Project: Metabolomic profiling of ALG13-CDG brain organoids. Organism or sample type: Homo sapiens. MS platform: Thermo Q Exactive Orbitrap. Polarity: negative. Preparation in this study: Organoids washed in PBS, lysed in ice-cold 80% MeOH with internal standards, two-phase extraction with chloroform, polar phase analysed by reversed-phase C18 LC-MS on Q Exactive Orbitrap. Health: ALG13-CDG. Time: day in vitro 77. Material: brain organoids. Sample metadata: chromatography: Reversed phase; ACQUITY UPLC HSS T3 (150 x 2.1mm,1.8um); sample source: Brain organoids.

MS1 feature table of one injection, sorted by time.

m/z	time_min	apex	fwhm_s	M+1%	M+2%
144.103	25.12	6.4e5	169	-	-
254.176	25.13	6.7e6	16	15	-
225.150	25.13	1.2e6	14	-	-
255.171	25.14	6.1e5	17	-	-
367.296	25.15	1.4e6	14	23	-
369.275	25.17	5.9e5	22	-	-
187.134	25.18	7.7e5	14	-	-
214.181	25.19	1.7e6	243	15	-
431.229	25.20	2.5e6	9	22	-
522.356	25.20	2.1e6	12	34	-
295.202	25.21	1.4e7	12	16	-
116.929	25.21	1.1e7	5	-	-
269.139	25.21	2.7e6	10	14	-
303.229	25.21	2.4e6	13	18	20
183.139	25.21	1.5e6	14	-	-
239.177	25.21	1.5e6	13	-	-
153.092	25.21	1.4e6	28	-	-
209.118	25.21	7.8e5	16	-	-
279.127	25.22	3.1e6	14	14	-
130.944	25.26	1.7e7	2	-	-
284.150	25.26	1.8e6	9	14	-
195.139	25.26	8.7e5	10	-	-
208.101	25.26	7.8e5	9	-	-
298.275	25.26	6.2e5	14	-	-
187.098	25.26	6.1e5	129	-	-
116.929	25.27	1.1e7	8	-	-
284.186	25.27	2.6e6	20	16	-
239.129	25.27	2.1e6	7	13	-
201.150	25.27	7.9e5	11	-	-
295.155	25.27	5.8e5	10	-	-
225.111	25.29	5.6e5	10	-	-
143.108	25.30	1.7e7	13	9	-
340.212	25.30	7.1e6	17	19	-
264.160	25.30	8.6e5	14	-	-
372.202	25.30	5.4e5	17	-	-
209.106	25.31	1.3e6	12	-	-
193.090	25.33	4.0e6	9	8	-
243.171	25.34	1.4e6	18	-	-
328.249	25.34	5.7e5	14	-	-
296.186	25.35	1.2e7	17	-	-
